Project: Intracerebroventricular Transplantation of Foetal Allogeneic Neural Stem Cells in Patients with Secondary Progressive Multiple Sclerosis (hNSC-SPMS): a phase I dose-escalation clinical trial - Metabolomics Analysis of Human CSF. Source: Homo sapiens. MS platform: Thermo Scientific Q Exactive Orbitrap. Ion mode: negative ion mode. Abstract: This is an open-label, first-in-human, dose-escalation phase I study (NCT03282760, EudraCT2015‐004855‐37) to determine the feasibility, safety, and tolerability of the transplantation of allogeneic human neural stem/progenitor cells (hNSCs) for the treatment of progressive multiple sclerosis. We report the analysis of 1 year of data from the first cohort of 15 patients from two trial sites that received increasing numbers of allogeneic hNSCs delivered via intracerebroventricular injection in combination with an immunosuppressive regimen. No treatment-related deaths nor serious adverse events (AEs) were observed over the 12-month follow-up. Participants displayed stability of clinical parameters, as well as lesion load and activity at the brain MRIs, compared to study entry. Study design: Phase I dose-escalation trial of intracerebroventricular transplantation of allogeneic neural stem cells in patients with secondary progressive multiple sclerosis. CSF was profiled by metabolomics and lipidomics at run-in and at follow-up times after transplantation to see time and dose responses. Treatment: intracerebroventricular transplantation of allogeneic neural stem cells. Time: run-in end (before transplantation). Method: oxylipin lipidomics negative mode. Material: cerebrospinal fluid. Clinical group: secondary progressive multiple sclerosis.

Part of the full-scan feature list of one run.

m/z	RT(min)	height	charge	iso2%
244.120	0.05	2.2e4	-	-
205.098	0.06	2.2e4	-	-
169.907	0.07	2.5e4	-	-
187.928	0.08	2.2e4	-	-
131.036	0.08	7.1e4	-	-
365.886	0.12	2.3e4	-	-
131.035	0.12	8.4e4	-	-
194.924	0.12	2.5e4	-	-
577.086	0.12	2.2e4	-	-
223.120	0.13	2.6e4	-	-
131.035	0.15	8.3e4	-	-
323.885	0.15	2.3e4	-	-
155.071	0.16	2.3e4	-	-
346.056	0.17	2.2e4	-	-
215.129	0.17	2.4e4	-	-
229.144	0.20	2.3e4	-	-
114.074	0.20	2.2e4	-	-
204.966	0.21	2.3e4	-	-
213.887	0.21	2.9e4	-	-
195.810	0.22	2.4e4	-	-
156.077	0.22	2.2e4	-	-
190.873	0.24	2.3e4	-	-
205.098	0.24	2.2e4	-	-
239.140	0.25	2.5e4	-	-
227.913	0.25	2.5e4	-	-
217.952	0.27	2.5e4	-	-
198.078	0.27	2.3e4	-	-
179.954	0.27	2.3e4	-	-
199.108	0.27	2.3e4	-	-
169.907	0.27	2.3e4	-	-
208.953	0.27	2.2e4	-	-
279.971	0.28	2.6e4	-	-
303.938	0.28	2.4e4	-	-
223.120	0.29	2.4e4	-	-
204.966	0.29	2.3e4	-	-
242.056	0.29	2.6e4	-	-
357.924	0.29	2.3e4	-	-
177.103	0.29	2.3e4	-	-
355.945	0.29	2.2e4	-	-
164.956	0.30	2.4e4	-	-
661.998	0.30	2.7e4	-	-
299.979	0.30	2.6e4	-	-
252.136	0.30	2.4e4	-	-
223.109	0.32	2.5e4	-	-
150.012	0.32	2.3e4	-	-
272.010	0.32	2.2e4	-	-
447.065	0.32	2.8e4	-	-
243.125	0.32	2.3e4	-	-
251.115	0.34	2.8e4	-	-
232.120	0.34	2.6e4	-	-
731.178	0.34	2.5e4	-	-
350.875	0.34	2.2e4	-	-
201.088	0.34	2.2e4	-	-
122.024	0.34	3.0e4	-	-
225.002	0.34	2.8e4	-	-
168.066	0.34	2.7e4	-	-
274.131	0.34	2.5e4	-	-
256.121	0.34	2.4e4	-	-
121.059	0.34	2.2e4	-	-
213.088	0.35	2.5e4	-	-
227.094	0.35	2.5e4	-	-
135.067	0.36	2.9e4	-	-
230.105	0.36	4.2e4	-	-
108.055	0.36	2.9e4	-	-
181.061	0.36	2.8e4	-	-
107.035	0.37	1.5e5	-	-
137.035	0.37	1.2e5	-	-
119.024	0.37	1.1e5	-	-
193.073	0.37	6.8e4	-	-
191.057	0.37	6.6e4	-	-
219.089	0.37	5.6e4	-	-
120.019	0.37	4.8e4	-	-
198.078	0.37	4.5e4	-	-
163.051	0.37	3.9e4	-	-
242.105	0.37	3.2e4	-	-
115.029	0.37	2.8e4	-	-
129.045	0.37	2.7e4	-	-
170.056	0.37	2.7e4	-	-
134.035	0.38	3.0e5	-	-
136.051	0.38	3.0e5	1	-
163.062	0.38	2.4e5	-	-
145.051	0.38	1.9e5	-	-
131.035	0.38	1.6e5	-	-
175.062	0.38	1.5e5	-	-
157.051	0.38	1.3e5	-	-
171.067	0.38	1.2e5	-	-
118.040	0.38	1.2e5	-	-
189.078	0.38	1.2e5	-	-
160.051	0.38	1.2e5	-	-
133.051	0.38	1.2e5	-	-
166.061	0.38	1.1e5	-	-
164.046	0.38	1.0e5	-	-
149.046	0.38	1.0e5	-	-
187.062	0.38	1.0e5	-	-
123.019	0.38	7.5e4	-	-
202.073	0.38	7.1e4	-	-
138.030	0.38	6.5e4	-	-
150.030	0.38	5.8e4	-	-
151.062	0.38	4.9e4	-	-
142.040	0.38	4.9e4	-	-
172.051	0.38	4.1e4	-	-
199.062	0.38	3.7e4	-	-
158.072	0.38	3.6e4	-	-
188.057	0.38	3.5e4	-	-
162.030	0.38	3.5e4	-	-
129.030	0.38	3.3e4	-	-
218.068	0.38	3.1e4	-	-
259.999	0.38	3.0e4	-	-
167.057	0.38	2.9e4	-	-
246.100	0.38	2.7e4	-	-
212.094	0.38	2.5e4	-	-
141.912	0.38	2.5e4	-	-
200.057	0.38	2.4e4	-	-
119.034	0.38	1.8e5	-	-
152.046	0.38	1.0e5	-	-
173.046	0.38	6.6e4	-	-
228.089	0.38	4.7e4	-	-
137.046	0.38	4.4e4	-	-
190.062	0.38	4.3e4	-	-
183.067	0.38	4.1e4	-	-
232.084	0.38	3.7e4	-	-
213.078	0.38	3.5e4	-	-
231.089	0.38	3.4e4	-	-
186.067	0.38	3.1e4	-	-
174.077	0.38	3.1e4	-	-
200.094	0.38	3.1e4	-	-
144.922	0.38	3.0e4	-	-
153.030	0.38	3.0e4	-	-
169.051	0.38	2.9e4	-	-
196.072	0.38	2.9e4	-	-
210.078	0.38	2.8e4	-	-
240.089	0.38	2.7e4	-	-
215.053	0.38	2.6e4	-	-
180.041	0.38	2.4e4	-	-
134.894	0.38	2.4e4	-	-
255.100	0.38	2.4e4	-	-
143.035	0.38	2.4e4	-	-
140.046	0.39	1.1e5	-	-
214.073	0.39	4.8e4	-	-
135.019	0.39	3.9e4	-	-
177.041	0.39	3.0e4	-	-
220.084	0.39	2.8e4	-	-
209.068	0.39	2.6e4	-	-
185.046	0.39	2.5e4	-	-
187.928	0.39	2.4e4	-	-
243.100	0.39	2.3e4	-	-
140.034	0.39	2.2e4	-	-
122.035	0.40	3.0e5	-	-
146.035	0.40	8.5e4	-	-
178.062	0.40	8.4e4	-	-
161.046	0.40	7.5e4	-	-
201.078	0.40	7.2e4	-	-
141.030	0.40	6.9e4	-	-
126.030	0.40	6.3e4	-	-
172.062	0.40	5.4e4	-	-
158.035	0.40	3.8e4	-	-
182.057	0.40	3.5e4	-	-
181.072	0.40	2.9e4	-	-
184.062	0.40	2.8e4	-	-
244.084	0.40	2.4e4	-	-
234.100	0.40	2.3e4	-	-
216.089	0.40	6.8e4	-	-
186.078	0.40	6.6e4	-	-
179.057	0.40	6.5e4	-	-
205.073	0.40	6.4e4	-	-
156.056	0.40	6.0e4	-	-
149.035	0.40	4.9e4	-	-
190.073	0.40	4.5e4	-	-
217.073	0.40	4.4e4	-	-
203.057	0.40	3.3e4	-	-
216.853	0.40	2.7e4	-	-
241.084	0.40	2.3e4	-	-
111.019	0.41	9.5e4	-	-
176.046	0.41	5.5e4	-	-
208.073	0.41	2.9e4	-	-
258.100	0.41	2.4e4	-	-
146.923	0.41	8.2e4	-	-
104.042	0.41	3.8e4	-	-
204.089	0.41	3.5e4	-	-
116.034	0.41	3.3e4	-	-
168.041	0.41	3.3e4	-	-
194.057	0.41	3.0e4	-	-
195.088	0.41	2.8e4	-	-
190.949	0.41	2.6e4	-	-
150.012	0.41	2.4e4	-	-
147.030	0.42	3.0e4	-	-
260.116	0.42	2.6e4	-	-
160.062	0.42	2.4e4	-	-
267.073	0.42	2.2e4	-	-
131.043	0.43	2.3e4	-	-
237.099	0.43	3.0e4	-	-
117.045	0.43	2.5e4	-	-
661.998	0.43	2.3e4	-	-
218.104	0.44	3.0e4	-	-
185.093	0.45	3.1e4	-	-
297.901	0.45	2.2e4	-	-
121.059	0.45	2.4e4	-	-
155.071	0.45	2.3e4	-	-
156.959	0.46	2.5e4	-	-
237.924	0.46	2.5e4	-	-
571.112	0.46	2.4e4	-	-
118.965	0.47	3.0e4	-	-
257.995	0.47	2.3e4	-	-
420.842	0.47	3.1e4	-	-
223.109	0.47	2.2e4	-	-
223.120	0.47	2.2e4	-	-
152.071	0.48	2.7e4	-	-
188.933	0.48	2.5e4	-	-
259.120	0.49	3.1e4	-	-
184.097	0.49	2.4e4	-	-
263.115	0.49	2.4e4	-	-
331.933	0.49	2.3e4	-	-
164.956	0.49	2.3e4	-	-
222.125	0.49	4.2e4	-	-
154.098	0.49	3.4e4	-	-
315.042	0.49	2.9e4	-	-
140.058	0.49	2.6e4	-	-
261.136	0.49	2.6e4	-	-
205.098	0.49	2.6e4	-	-
243.125	0.49	2.4e4	-	-
274.132	0.49	2.4e4	-	-
122.071	0.50	2.9e4	-	-
232.120	0.50	2.6e4	-	-
447.064	0.50	2.6e4	-	-
207.114	0.50	3.1e4	-	-
132.066	0.50	2.9e4	-	-
238.120	0.50	2.6e4	-	-
271.228	0.50	2.4e4	-	-
179.101	0.51	4.9e4	-	-
176.092	0.51	4.1e4	-	-
225.124	0.51	3.0e4	-	-
210.125	0.51	2.9e4	-	-
561.041	0.51	2.4e4	-	-
157.097	0.52	3.5e4	-	-
231.125	0.52	3.3e4	-	-
211.109	0.52	2.6e4	-	-
201.113	0.52	2.6e4	-	-
229.144	0.52	2.5e4	-	-
286.958	0.53	4.8e4	-	-
148.967	0.53	3.6e4	-	-
247.911	0.54	7.7e4	-	-
305.927	0.54	4.2e4	-	-
182.082	0.54	3.5e4	-	-
267.875	0.54	3.5e4	-	-
402.917	0.54	2.1e5	1	30
307.907	0.54	1.7e5	-	-
278.915	0.54	1.6e5	-	-
120.954	0.54	1.5e5	-	-
217.020	0.54	1.4e5	-	-
164.944	0.54	1.1e5	-	-
256.964	0.54	1.1e5	-	-
243.980	0.54	7.7e4	-	-
290.934	0.54	7.6e4	-	-
516.898	0.54	6.2e4	-	-
308.886	0.54	5.4e4	-	-
280.913	0.54	5.1e4	-	-
461.868	0.54	4.6e4	-	-
197.005	0.54	4.4e4	-	-
219.845	0.54	4.3e4	-	-
216.995	0.54	4.0e4	-	-
185.030	0.54	3.6e4	-	-
192.975	0.54	3.6e4	-	-
300.006	0.54	3.0e4	-	-
128.071	0.54	2.9e4	-	-
405.865	0.54	2.9e4	-	-
241.964	0.54	2.9e4	-	-
171.014	0.55	3.0e5	1	14
164.934	0.55	2.2e5	-	-
385.962	0.55	1.2e5	-	-
155.978	0.55	1.1e5	-	-
234.935	0.55	1.1e5	-	-
390.917	0.55	9.6e4	1	40
269.960	0.55	8.8e4	-	-
426.919	0.55	8.2e4	-	-
139.983	0.55	7.6e4	-	-
265.878	0.55	7.0e4	-	-
236.933	0.55	6.2e4	-	-
205.002	0.55	4.8e4	-	-
298.884	0.55	4.6e4	-	-
460.868	0.55	4.3e4	-	-
297.878	0.55	4.2e4	-	-
261.047	0.55	4.1e4	-	-
286.975	0.55	3.7e4	-	-
249.978	0.55	3.5e4	-	-
131.983	0.55	3.0e5	1	-
322.942	0.55	3.0e5	1	32
129.003	0.55	2.4e5	1	17
358.945	0.55	2.2e5	-	-
472.925	0.55	1.8e5	-	-
361.892	0.55	1.2e5	1	-
360.942	0.55	1.1e5	-	-
154.983	0.55	8.1e4	-	-
102.987	0.55	7.9e4	-	-
253.965	0.55	7.2e4	-	-
263.918	0.55	6.6e4	-	-
243.036	0.55	5.9e4	-	-
310.986	0.55	5.5e4	-	-
500.939	0.55	5.5e4	-	-
330.975	0.55	5.2e4	-	-
427.920	0.55	4.6e4	-	-
344.888	0.55	4.3e4	-	-
287.970	0.55	4.3e4	-	-
200.005	0.55	3.4e4	-	-
357.017	0.55	3.1e4	-	-
389.887	0.56	3.2e5	1	28
500.921	0.56	3.0e5	-	-
384.961	0.56	2.6e5	-	-
284.996	0.56	2.5e5	1	33
418.890	0.56	2.2e5	1	52
502.918	0.56	1.8e5	1	-
501.922	0.56	1.7e5	-	-
231.916	0.56	1.4e5	-	-
474.923	0.56	1.3e5	1	-
302.930	0.56	1.2e5	-	-
160.982	0.56	1.2e5	-	-
126.988	0.56	1.2e5	-	-
314.970	0.56	1.1e5	-	-
278.925	0.56	1.1e5	-	-
255.980	0.56	1.1e5	1	37
316.986	0.56	1.1e5	-	-
289.949	0.56	1.1e5	-	-
473.926	0.56	1.0e5	-	-
503.868	0.56	1.0e5	1	47
376.911	0.56	9.5e4	-	-
421.888	0.56	8.9e4	-	-
294.947	0.56	8.9e4	-	-
498.941	0.56	7.8e4	-	-
146.970	0.56	7.8e4	-	-
529.091	0.56	7.1e4	1	47
398.976	0.56	7.0e4	-	-
247.031	0.56	7.0e4	-	-
313.922	0.56	6.9e4	-	-
378.908	0.56	6.8e4	-	-
260.951	0.56	6.6e4	-	-
416.910	0.56	5.5e4	-	-
230.909	0.56	5.5e4	-	-
330.950	0.56	5.4e4	-	-
229.020	0.56	5.4e4	-	-
499.942	0.56	5.4e4	-	-
369.961	0.56	5.2e4	-	-
422.887	0.56	5.2e4	-	-
421.837	0.56	5.2e4	-	-
279.912	0.56	5.0e4	-	-
331.001	0.56	4.9e4	-	-
296.877	0.56	4.7e4	-	-
315.006	0.56	4.7e4	-	-
302.914	0.56	4.4e4	-	-
266.886	0.56	4.4e4	-	-
303.938	0.56	4.4e4	-	-
236.141	0.56	4.1e4	-	-
427.903	0.56	3.9e4	-	-
309.905	0.56	3.7e4	-	-
318.982	0.56	3.1e4	-	-
280.922	0.56	2.9e4	-	-
203.004	0.57	3.3e5	-	-
114.987	0.57	3.1e5	1	18
276.954	0.57	1.6e5	-	-
136.939	0.57	1.5e5	-	-
216.969	0.57	1.3e5	-	-
208.961	0.57	1.2e5	-	-
458.870	0.57	1.0e5	-	-
359.946	0.57	9.2e4	-	-
200.989	0.57	8.4e4	-	-
459.871	0.57	7.5e4	-	-
273.911	0.57	7.3e4	-	-
230.151	0.57	7.1e4	-	-
142.983	0.57	6.6e4	-	-
184.903	0.57	6.4e4	-	-
175.968	0.57	6.0e4	-	-
260.919	0.57	5.9e4	-	-
122.951	0.57	5.7e4	-	-
266.925	0.57	5.3e4	-	-
248.919	0.57	5.3e4	-	-
643.073	0.57	4.8e4	-	-
308.906	0.57	4.6e4	-	-
428.916	0.57	4.4e4	-	-
343.001	0.57	4.0e4	-	-
670.030	0.57	3.5e4	-	-
316.967	0.57	3.3e4	-	-
218.966	0.57	3.1e4	-	-
276.914	0.57	2.9e5	-	-
426.932	0.57	2.2e5	1	43
457.875	0.57	1.6e5	-	-
380.927	0.57	1.5e5	-	-
232.923	0.57	1.2e5	-	-
606.039	0.57	9.9e4	1	-
540.914	0.57	9.8e4	-	-
452.948	0.57	8.9e4	-	-
381.928	0.57	6.7e4	-	-
456.925	0.57	5.9e4	-	-
625.188	0.57	5.7e4	-	-
270.992	0.58	2.2e5	-	-
343.894	0.58	1.9e5	-	-
285.008	0.58	8.4e4	-	-
232.932	0.58	8.1e4	-	-
523.917	0.58	7.3e4	-	-
173.030	0.58	6.8e4	-	-
372.896	0.58	6.3e4	-	-
680.058	0.58	5.4e4	-	-
195.113	0.58	3.5e4	-	-
